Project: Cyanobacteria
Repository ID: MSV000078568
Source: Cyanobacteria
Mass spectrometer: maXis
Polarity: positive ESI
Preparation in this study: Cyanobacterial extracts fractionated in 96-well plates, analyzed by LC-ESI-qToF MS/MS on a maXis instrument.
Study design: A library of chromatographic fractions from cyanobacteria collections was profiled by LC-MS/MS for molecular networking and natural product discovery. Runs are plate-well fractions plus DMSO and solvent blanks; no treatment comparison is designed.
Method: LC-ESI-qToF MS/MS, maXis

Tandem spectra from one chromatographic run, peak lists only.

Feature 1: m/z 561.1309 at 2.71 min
'292.061': 9999;
'293.064': 1354;
'177.994': 1240;
'294.062': 492

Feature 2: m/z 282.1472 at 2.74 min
'282.148': 9999;
'255.154': 1495;
'264.135': 1412;
'184.077': 1378;
'237.104': 1378;
'265.140': 1311;
'197.080': 1294;
'210.091': 1193;
'182.087': 908;
'168.078': 874;
'245.112': 874;
'144.080': 857;
'134.976': 823;
'164.976': 807

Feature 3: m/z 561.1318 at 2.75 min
'292.060': 9999;
'293.063': 2676;
'177.993': 2267;
'294.057': 1333;
'294.084': 978;
'295.074': 862;
'179.985': 613;
'109.103': 551;
'341.008': 524;
'260.093': 498;
'310.086': 498;
'295.118': 489;
'530.609': 462;
'291.051': 435

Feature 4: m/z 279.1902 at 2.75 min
'196.113': 9999;
'254.160': 9999;
'279.193': 5082;
'217.038': 4672;
'185.051': 4509;
'178.054': 4426;
'182.098': 4179;
'221.020': 4099;
'141.015': 4016;
'234.130': 3935;
'260.102': 3935;
'260.156': 3769;
'105.070': 3689;
'220.110': 3689

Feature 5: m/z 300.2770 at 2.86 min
'300.277': 9999;
'141.052': 1744;
'220.104': 834;
'285.151': 812;
'219.099': 726;
'140.141': 704;
'251.087': 704;
'181.116': 639;
'229.082': 618;
'168.084': 607;
'272.095': 596;
'263.726': 585;
'265.138': 553;
'270.040': 531

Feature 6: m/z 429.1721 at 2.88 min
'429.170': 9999;
'284.037': 1221;
'426.186': 1221;
'387.049': 1080;
'190.162': 1027;
'109.029': 973;
'213.065': 973;
'238.092': 956;
'252.066': 956;
'339.681': 956;
'266.948': 938;
'176.070': 903;
'155.016': 885;
'157.029': 885

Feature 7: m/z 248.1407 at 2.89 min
'248.142': 9999;
'220.112': 1726;
'165.020': 1084;
'134.938': 898;
'221.117': 842;
'246.184': 770;
'135.098': 756;
'183.031': 742;
'207.139': 742;
'233.114': 742;
'208.074': 727;
'191.096': 699;
'143.045': 670;
'191.077': 670

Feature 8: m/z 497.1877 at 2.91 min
'260.088': 9999;
'228.062': 3549;
'261.091': 2239;
'262.103': 1306;
'230.076': 468;
'229.064': 443

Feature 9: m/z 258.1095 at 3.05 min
'258.109': 9999;
'256.258': 1387;
'183.131': 1335;
'256.131': 911;
'179.968': 860;
'197.971': 796;
'228.062': 796;
'155.109': 745;
'174.016': 668;
'207.168': 668;
'252.960': 668;
'109.993': 655;
'227.992': 655;
'121.100': 629

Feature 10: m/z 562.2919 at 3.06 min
'562.291': 9999;
'385.209': 6586;
'341.137': 1615;
'498.291': 1615;
'244.086': 1575;
'217.106': 1533;
'244.111': 1514;
'258.106': 1390;
'326.156': 1247;
'386.209': 1247;
'301.180': 1227;
'499.297': 1207;
'309.128': 1186;
'386.125': 1186

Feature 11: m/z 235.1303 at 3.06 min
'194.117': 9999;
'176.106': 3576;
'139.039': 2780;
'105.069': 2644;
'195.125': 1576;
'159.120': 1543;
'204.102': 1186;
'219.134': 1152;
'147.118': 1017;
'218.089': 966;
'117.077': 915;
'191.128': 915;
'157.048': 898;
'163.049': 898

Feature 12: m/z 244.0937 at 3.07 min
'244.093': 9999;
'181.115': 1333;
'159.070': 983;
'168.817': 947;
'180.958': 947;
'215.027': 947;
'125.059': 929;
'225.218': 912;
'165.088': 895;
'167.035': 859;
'177.168': 859;
'130.088': 842;
'70.035': 807;
'143.083': 807

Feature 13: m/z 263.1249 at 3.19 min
'263.126': 9999;
'147.115': 1189;
'163.008': 951;
'206.195': 951;
'113.097': 936;
'261.113': 906;
'149.063': 847;
'225.091': 847;
'152.030': 817;
'161.095': 817;
'151.080': 758;
'229.075': 758;
'101.001': 743;
'134.955': 743

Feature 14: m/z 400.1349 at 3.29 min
'400.136': 9999;
'260.079': 1153;
'370.136': 758;
'301.197': 637;
'368.149': 582;
'381.240': 582;
'212.066': 571;
'187.122': 549;
'175.149': 538;
'363.319': 538;
'293.110': 527;
'384.207': 527;
'193.044': 516;
'222.134': 516

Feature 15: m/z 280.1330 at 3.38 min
'280.131': 9999;
'204.108': 1538;
'234.115': 1276;
'203.102': 1241;
'188.101': 1014;
'278.140': 979;
'259.136': 909;
'111.120': 892;
'191.100': 892;
'255.136': 892;
'178.088': 874;
'182.993': 874;
'222.050': 874;
'163.972': 857

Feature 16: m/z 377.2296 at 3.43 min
'377.228': 9999;
'375.205': 2505;
'357.055': 1037;
'241.151': 930;
'334.139': 841;
'108.089': 787;
'257.108': 751;
'266.190': 751;
'289.208': 751;
'343.142': 734;
'155.084': 715;
'288.196': 715;
'167.104': 698;
'217.072': 698

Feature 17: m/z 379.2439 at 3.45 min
'379.244': 9999;
'377.228': 4331;
'322.183': 435;
'123.833': 406;
'317.378': 370;
'262.156': 363;
'212.089': 356;
'191.069': 349;
'340.074': 349;
'365.080': 349;
'300.193': 328;
'133.060': 320;
'278.076': 320;
'361.124': 320

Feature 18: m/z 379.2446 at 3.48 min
'379.246': 9999;
'377.228': 3034;
'377.188': 531;
'316.305': 297;
'363.264': 297;
'180.153': 292;
'325.249': 263;
'302.224': 249;
'68.931': 239;
'167.050': 230;
'199.997': 230;
'231.138': 230;
'242.991': 230;
'223.138': 225

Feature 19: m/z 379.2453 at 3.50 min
'379.244': 9999;
'377.229': 1171;
'242.014': 138;
'165.137': 131;
'317.183': 122;
'202.108': 120;
'376.239': 120;
'154.121': 118;
'163.084': 115;
'292.099': 115;
'297.190': 115;
'141.050': 113;
'303.152': 113;
'119.080': 106

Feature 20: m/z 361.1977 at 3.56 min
'359.206': 9999;
'361.200': 7524;
'133.102': 5136;
'341.217': 4677;
'346.272': 4677;
'359.146': 4677;
'184.026': 4494;
'186.089': 4404;
'235.140': 4404;
'359.041': 4404;
'323.163': 4221;
'329.137': 4221;
'249.145': 4035;
'255.169': 4035

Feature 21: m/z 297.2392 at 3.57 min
'297.240': 9999;
'277.174': 1993;
'295.223': 1611;
'295.187': 895;
'235.134': 716;
'239.171': 716;
'169.104': 692;
'205.116': 608;
'140.141': 597;
'179.150': 597;
'238.119': 597;
'97.064': 561;
'279.158': 561;
'100.999': 549

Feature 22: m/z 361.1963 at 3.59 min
'329.230': 9999;
'268.123': 7348;
'358.750': 7109;
'159.120': 6025;
'198.141': 5781;
'173.132': 5419;
'359.229': 5419;
'258.080': 5302;
'335.020': 5302;
'315.145': 5180;
'168.089': 5058;
'181.078': 5058;
'212.145': 5058;
'286.281': 4938

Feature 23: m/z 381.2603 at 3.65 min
'379.243': 9999;
'381.257': 9193;
'379.204': 3557;
'257.189': 1443;
'379.174': 1161;
'377.227': 1056;
'345.865': 982;
'378.177': 967;
'172.855': 952;
'341.709': 952;
'180.142': 908;
'317.162': 833;
'159.078': 818;
'207.042': 818

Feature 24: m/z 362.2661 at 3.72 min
'362.266': 9999;
'360.286': 1043;
'360.247': 904;
'345.169': 779;
'155.104': 723;
'161.135': 709;
'226.958': 709;
'131.084': 682;
'315.665': 682;
'327.236': 682;
'173.130': 668;
'185.126': 668;
'211.097': 668;
'162.970': 640

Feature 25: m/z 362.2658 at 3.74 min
'362.264': 9999;
'226.949': 969;
'299.201': 836;
'173.136': 683;
'239.180': 571;
'158.960': 520;
'229.127': 520;
'346.269': 510;
'130.068': 500;
'137.042': 489;
'199.013': 489;
'215.185': 489;
'145.100': 479;
'297.231': 469

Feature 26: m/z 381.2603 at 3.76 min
'381.262': 9999;
'379.245': 1410;
'339.011': 624;
'200.124': 605;
'312.937': 586;
'342.107': 530;
'184.123': 464;
'268.166': 464;
'297.187': 426;
'341.063': 426;
'323.153': 416;
'379.305': 416;
'300.176': 407;
'341.232': 397

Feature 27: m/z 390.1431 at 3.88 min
'390.144': 9999;
'357.834': 380;
'388.278': 380;
'350.094': 368;
'231.898': 331;
'374.222': 325;
'387.166': 319;
'337.214': 313;
'259.184': 307;
'370.222': 307;
'121.102': 300;
'388.180': 288;
'167.061': 282;
'332.141': 282

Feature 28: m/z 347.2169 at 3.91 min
'347.218': 9999;
'345.202': 5585;
'171.098': 1472;
'327.193': 1454;
'308.195': 1312;
'235.122': 1099;
'164.075': 1081;
'273.196': 940;
'303.038': 851;
'251.164': 815;
'283.208': 798;
'329.158': 780;
'289.185': 745;
'215.101': 727

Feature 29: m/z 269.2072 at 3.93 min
'269.208': 9999;
'267.196': 1910;
'178.054': 1837;
'225.188': 1039;
'168.817': 1001;
'245.099': 1001;
'251.153': 983;
'98.983': 965;
'194.069': 928;
'169.049': 909;
'223.204': 890;
'230.875': 872;
'192.967': 816;
'215.080': 816

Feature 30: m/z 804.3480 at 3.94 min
'390.144': 9999;
'392.141': 4829;
'437.194': 3779;
'391.145': 2236;
'438.192': 1165;
'393.144': 626;
'459.240': 386;
'325.109': 357;
'371.237': 357;
'391.289': 350;
'678.270': 350;
'633.290': 335;
'389.268': 328;
'335.166': 320

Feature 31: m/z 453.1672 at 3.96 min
'453.166': 9999;
'359.180': 770;
'206.990': 730;
'306.220': 716;
'330.160': 689;
'402.763': 689;
'411.784': 689;
'219.027': 676;
'333.223': 676;
'111.043': 635;
'313.384': 635;
'273.097': 622;
'419.282': 594;
'156.025': 581

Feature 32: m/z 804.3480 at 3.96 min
'390.143': 9999;
'392.142': 3652;
'437.192': 3608;
'391.145': 1816;
'438.196': 794;
'393.144': 463;
'439.212': 419;
'394.142': 302

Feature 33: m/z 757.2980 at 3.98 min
'390.143': 9999;
'392.140': 3715;
'391.145': 1966;
'393.142': 626

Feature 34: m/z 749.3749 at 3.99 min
'437.191': 9999;
'438.191': 2917;
'390.143': 2066;
'392.141': 1642;
'335.171': 1367;
'336.171': 1261;
'439.197': 927;
'223.022': 835;
'158.062': 760;
'332.201': 714;
'257.115': 699;
'681.758': 699;
'749.385': 699;
'325.884': 669

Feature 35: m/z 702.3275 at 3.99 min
'390.143': 9999;
'392.141': 2976;
'391.147': 2768;
'393.145': 796

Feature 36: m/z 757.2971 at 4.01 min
'390.143': 9999;
'392.141': 3227;
'391.147': 2215;
'393.143': 751

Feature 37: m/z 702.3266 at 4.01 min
'390.142': 9999;
'392.141': 2888;
'391.146': 2778;
'393.143': 577

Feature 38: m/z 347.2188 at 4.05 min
'347.218': 9999;
'329.211': 1229;
'345.203': 628;
'330.213': 525;
'271.199': 261;
'328.192': 199;
'172.126': 157;
'147.121': 151;
'303.166': 151;
'193.847': 149;
'327.191': 149;
'101.001': 140;
'173.830': 137;
'250.198': 137

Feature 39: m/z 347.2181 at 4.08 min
'347.220': 9999;
'345.205': 1183;
'329.208': 1064;
'271.202': 279;
'327.194': 264;
'345.164': 188;
'328.197': 155;
'251.121': 152;
'330.213': 138;
'160.954': 131;
'225.072': 124;
'292.048': 121;
'173.132': 119;
'231.144': 119

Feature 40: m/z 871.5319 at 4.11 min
'437.193': 9999;
'438.191': 2842;
'439.194': 2191;
'527.194': 1583;
'415.294': 1367;
'375.150': 1301;
'637.882': 1193;
'317.169': 1041;
'438.236': 998;
'360.207': 976;
'459.227': 954;
'441.304': 846;
'788.677': 846;
'479.210': 825

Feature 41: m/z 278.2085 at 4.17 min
'278.208': 9999;
'228.146': 1417;
'159.034': 1297;
'161.128': 905;
'182.079': 905;
'187.156': 875;
'201.122': 860;
'218.121': 845;
'141.026': 814;
'153.068': 814;
'180.875': 784;
'267.176': 769;
'113.061': 754;
'145.104': 754

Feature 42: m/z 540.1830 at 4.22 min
'540.183': 9999;
'519.003': 702;
'443.120': 642;
'538.247': 642;
'260.090': 625;
'489.991': 608;
'123.041': 539;
'107.050': 514;
'216.067': 471;
'498.485': 454;
'519.497': 454;
'242.076': 445;
'289.143': 437;
'385.671': 437

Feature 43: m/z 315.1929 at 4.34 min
'315.194': 9999;
'297.180': 1687;
'313.185': 1047;
'229.093': 707;
'249.946': 707;
'286.122': 694;
'122.057': 653;
'259.206': 653;
'159.118': 640;
'175.082': 640;
'160.111': 626;
'260.111': 626;
'237.150': 585;
'294.945': 585

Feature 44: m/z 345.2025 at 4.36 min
'345.201': 9999;
'343.133': 1576;
'243.932': 1070;
'189.109': 1050;
'147.116': 1031;
'229.112': 1031;
'234.908': 992;
'317.091': 992;
'244.242': 953;
'313.173': 934;
'279.056': 914;
'254.079': 895;
'211.206': 856;
'188.024': 837

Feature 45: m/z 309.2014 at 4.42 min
'291.194': 9999;
'292.197': 1949;
'223.133': 1888;
'273.182': 1411;
'121.041': 822;
'307.228': 741;
'153.090': 660;
'263.198': 650;
'135.113': 619;
'268.211': 619;
'195.132': 609;
'165.089': 589;
'187.146': 568;
'205.130': 568

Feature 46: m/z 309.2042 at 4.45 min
'291.195': 9999;
'292.198': 2771;
'273.186': 1345;
'223.132': 1293;
'211.138': 774;
'163.146': 765;
'189.112': 704;
'107.082': 677;
'171.104': 545;
'125.094': 528;
'309.205': 501;
'224.138': 475;
'294.046': 475;
'91.055': 466

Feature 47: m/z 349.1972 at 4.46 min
'349.197': 9999;
'318.247': 1305;
'341.158': 1242;
'121.063': 1056;
'347.216': 870;
'212.923': 761;
'314.181': 761;
'251.131': 745;
'321.113': 745;
'124.035': 699;
'111.144': 668;
'254.899': 668;
'315.181': 668;
'335.126': 668

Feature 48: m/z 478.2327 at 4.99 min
'478.231': 9999;
'476.275': 192;
'476.355': 185;
'279.190': 149;
'410.161': 137;
'367.819': 130;
'431.014': 120;
'193.088': 113;
'331.995': 110;
'345.428': 110;
'203.071': 108;
'291.211': 108;
'391.856': 106;
'339.120': 101

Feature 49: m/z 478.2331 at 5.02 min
'478.233': 9999

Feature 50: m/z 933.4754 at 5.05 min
'478.233': 9999;
'480.229': 3242;
'479.236': 2612;
'481.232': 1066

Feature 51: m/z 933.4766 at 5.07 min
'478.233': 9999;
'480.231': 3498;
'479.236': 3122;
'481.232': 796

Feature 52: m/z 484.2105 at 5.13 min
'481.234': 9999;
'482.239': 4135;
'420.267': 1081;
'424.224': 793;
'455.252': 756;
'119.009': 559;
'467.690': 521;
'457.246': 469;
'329.152': 453;
'456.252': 423;
'320.062': 416;
'480.236': 401;
'145.002': 393;
'328.106': 393

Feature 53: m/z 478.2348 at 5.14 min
'478.235': 9999;
'476.222': 254;
'475.727': 200;
'476.721': 127;
'475.222': 122;
'424.220': 67

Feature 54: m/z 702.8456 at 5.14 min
'475.224': 9999;
'476.223': 6137;
'475.726': 4209;
'477.226': 3081;
'424.223': 1907;
'476.723': 1826;
'426.220': 1431;
'494.192': 1407;
'432.197': 1326;
'438.170': 1163;
'702.853': 1047;
'496.197': 953;
'475.669': 814;
'478.234': 803

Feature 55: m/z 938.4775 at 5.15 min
'480.230': 9999;
'478.233': 7724;
'479.236': 4609;
'481.234': 2270

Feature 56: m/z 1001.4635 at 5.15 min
'478.232': 9999;
'480.231': 2402;
'479.235': 2163;
'546.223': 1660;
'541.215': 1484;
'542.197': 1157;
'540.199': 1094;
'147.046': 931;
'544.182': 893;
'495.198': 843;
'547.225': 830;
'434.196': 755;
'496.182': 755;
'540.530': 679

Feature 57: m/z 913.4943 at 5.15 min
'456.250': 9999;
'424.223': 8290;
'458.247': 5795;
'426.222': 3391;
'218.057': 3210;
'425.227': 3166;
'457.252': 2883;
'220.052': 2053;
'219.060': 1217;
'459.248': 1195;
'200.044': 1188;
'207.171': 889;
'183.020': 866;
'185.019': 859

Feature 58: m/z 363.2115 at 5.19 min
'363.213': 9999;
'361.233': 1372;
'248.096': 945;
'286.307': 884;
'212.093': 732;
'309.083': 716;
'117.015': 686;
'338.168': 686;
'335.049': 671;
'308.782': 655;
'265.866': 640;
'277.140': 640;
'303.232': 625;
'257.112': 610

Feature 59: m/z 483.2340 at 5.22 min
'480.229': 9999;
'481.234': 8085;
'345.184': 479;
'480.320': 456;
'293.946': 433;
'221.760': 388;
'264.877': 373;
'388.951': 357;
'186.103': 350;
'453.275': 350;
'456.757': 350;
'480.372': 342;
'165.053': 334;
'193.119': 312

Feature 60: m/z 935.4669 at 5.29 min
'478.231': 9999;
'479.232': 3884;
'480.230': 2876;
'696.157': 934;
'481.229': 817;
'166.079': 803;
'933.959': 686;
'800.689': 642;
'743.409': 613;
'149.092': 598;
'408.720': 584;
'478.304': 584;
'178.123': 569;
'425.882': 569
